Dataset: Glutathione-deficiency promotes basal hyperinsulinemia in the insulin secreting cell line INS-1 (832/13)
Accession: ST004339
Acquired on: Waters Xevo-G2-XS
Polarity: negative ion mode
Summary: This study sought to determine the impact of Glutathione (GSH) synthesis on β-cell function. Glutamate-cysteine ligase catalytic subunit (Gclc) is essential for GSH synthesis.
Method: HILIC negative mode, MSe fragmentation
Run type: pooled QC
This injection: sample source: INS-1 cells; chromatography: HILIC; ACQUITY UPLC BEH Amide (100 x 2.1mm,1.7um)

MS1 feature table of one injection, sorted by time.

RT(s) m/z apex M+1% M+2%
189 332.219 3.2e3 - -
189 345.083 3.0e3 - -
189 546.211 3.0e3 - -
190 829.487 1.5e4 - -
190 518.296 1.1e4 34 -
190 732.483 8.5e3 43 -
190 919.489 4.8e3 - -
190 920.505 2.7e3 - -
191 243.169 2.9e4 - -
191 398.266 2.3e4 24 -
191 847.538 1.1e4 - -
191 894.483 6.2e3 - -
191 265.146 5.5e3 - -
191 893.480 5.2e3 - -
191 891.467 4.9e3 - -
191 281.092 4.3e3 - -
191 447.952 3.3e3 - -
191 305.080 2.6e3 - -
192 255.212 4.9e4 - -
192 261.054 3.9e4 - -
192 805.488 3.3e4 - -
192 254.209 2.8e4 - -
192 277.186 2.6e4 - -
192 265.046 2.0e4 - -
192 402.044 1.2e4 - -
192 392.218 1.1e4 - -
192 253.204 7.2e3 - -
192 244.080 5.0e3 - -
193 302.928 3.2e4 - -
193 779.471 1.5e4 42 22
193 366.066 1.5e4 23 -
193 402.039 1.2e4 26 -
193 327.265 1.1e4 19 -
193 227.069 9.4e3 - -
193 288.091 5.6e3 - -
193 304.927 4.9e3 - -
193 324.064 4.3e3 - -
193 401.047 3.8e3 - -
193 410.074 2.6e3 - -
193 927.559 2.6e3 - -
193 428.976 2.5e3 - -
194 473.147 2.3e4 - -
194 266.034 2.1e4 - -
194 327.132 1.1e4 - -
194 301.157 8.9e3 - -
194 674.325 6.7e3 - -
194 303.927 6.5e3 - -
194 206.012 4.8e3 - -
194 899.526 4.1e3 - -
194 266.802 3.6e3 - -
194 446.291 2.7e3 - -
195 901.546 1.5e4 50 -
195 369.002 5.2e3 - -
196 387.165 2.6e4 - -
196 343.180 6.9e3 - -
196 245.092 5.3e3 - -
197 308.140 3.5e4 - -
197 576.336 2.4e4 - -
197 388.105 1.5e4 - -
197 726.426 2.7e3 - -
198 188.082 1.9e4 - -
198 156.042 1.1e4 - -
198 318.203 8.9e3 - -
198 317.202 6.9e3 - -
198 268.799 5.8e3 - -
198 312.105 4.6e3 - -
198 713.474 4.3e3 - -
198 151.025 4.0e3 - -
198 270.797 3.8e3 - -
198 448.945 3.8e3 - -
198 445.293 3.7e3 - -
198 325.005 3.6e3 - -
198 290.070 3.2e3 - -
199 674.388 2.2e4 - -
199 549.100 2.1e4 - -
199 485.089 1.3e4 - -
199 411.105 5.9e3 - -
199 363.012 2.6e3 - -
200 181.052 7.0e3 - -
200 284.774 2.4e3 - -
201 229.156 2.6e4 - -
201 144.869 1.1e4 - -
201 180.052 9.9e3 - -
201 189.051 6.4e3 - -
201 303.050 6.3e3 - -
201 544.222 5.2e3 - -
201 499.314 4.9e3 - -
201 826.370 2.4e3 - -
202 365.163 5.0e4 - -
202 308.199 4.0e4 - -
202 260.069 1.9e4 - -
202 146.865 1.2e4 - -
202 135.030 7.7e3 - -
202 553.121 7.6e3 - -
202 205.028 4.4e3 - -
202 148.862 4.1e3 - -
202 472.146 4.0e3 - -
202 357.228 3.7e3 - -
202 399.270 3.7e3 - -
202 413.110 3.3e3 - -
202 334.118 2.7e3 - -
202 210.841 2.4e3 - -
203 124.989 4.8e4 - -
203 168.013 2.6e4 - -
203 276.103 2.3e4 - -
203 359.170 2.2e4 - -
203 258.056 1.9e4 - -
203 237.090 1.7e4 - -
203 488.089 1.4e4 - -
203 227.066 1.3e4 - -
203 79.956 1.3e4 - -
203 282.956 1.1e4 - -
203 313.112 8.3e3 - -
203 313.236 7.6e3 - -
203 124.006 6.8e3 - -
203 368.996 5.7e3 - -
203 252.944 5.5e3 - -
203 386.178 5.5e3 - -
203 699.215 4.2e3 - -
203 387.050 3.5e3 - -
203 615.252 3.2e3 - -
203 407.153 3.1e3 - -
203 150.054 2.9e3 - -
203 394.123 2.7e3 - -
203 414.118 2.7e3 - -
203 626.358 2.5e3 - -
204 225.172 6.9e4 - -
204 276.930 6.2e4 - -
204 257.924 6.2e4 - -
204 380.906 5.0e4 - -
204 210.017 4.9e4 - -
204 259.921 4.5e4 - -
204 330.917 4.3e4 27 41
204 300.968 3.7e4 - -
204 214.913 3.2e4 14 -
204 222.990 3.2e4 - -
204 260.919 2.9e4 - -
204 343.213 2.8e4 - -
204 379.907 2.1e4 - -
204 404.941 1.9e4 25 -
204 336.898 1.9e4 24 18
204 275.933 1.5e4 - -
204 329.092 1.4e4 - -
204 154.946 1.3e4 - -
204 381.904 1.2e4 - -
204 159.844 1.2e4 - -
204 362.893 1.1e4 - -
204 134.883 1.1e4 - -
204 161.840 1.1e4 - -
204 360.935 1.1e4 - -
204 344.975 1.0e4 - -
204 234.929 1.0e4 - -
204 329.923 9.9e3 - -
204 318.887 9.1e3 - -
204 403.945 8.4e3 - -
204 440.871 8.1e3 - -
204 382.903 7.1e3 - -
204 508.916 6.6e3 - -
204 483.884 5.4e3 - -
204 361.898 5.0e3 - -
204 368.010 4.8e3 - -
204 274.879 4.4e3 - -
204 439.877 4.4e3 - -
204 335.901 4.3e3 - -
204 163.839 4.2e3 - -
204 440.993 4.2e3 - -
204 363.110 4.1e3 - -
204 355.916 3.6e3 - -
204 429.052 3.5e3 - -
204 422.982 3.4e3 - -
204 324.079 3.2e3 - -
204 405.154 3.1e3 - -
204 394.131 2.6e3 - -
204 328.068 2.5e3 - -
205 312.907 5.7e4 24 44
205 232.925 2.8e4 17 -
205 224.168 2.4e4 - -
205 164.837 1.8e4 - -
205 172.956 1.3e4 - -
205 311.911 1.2e4 - -
205 166.834 7.9e3 - -
205 256.962 7.7e3 - -
205 250.980 7.6e3 - -
205 196.992 7.1e3 - -
205 419.168 5.2e3 - -
205 466.139 5.1e3 - -
205 544.215 5.1e3 - -
205 446.180 4.7e3 - -
205 611.212 3.7e3 - -
205 396.861 3.6e3 - -
205 302.062 3.1e3 - -
205 323.198 3.0e3 - -
205 327.068 2.9e3 - -
205 468.135 2.8e3 - -
205 319.011 2.7e3 - -
205 168.832 2.6e3 - -
205 490.206 2.6e3 - -
205 432.153 2.6e3 - -
205 376.080 2.6e3 - -
205 626.369 2.5e3 - -
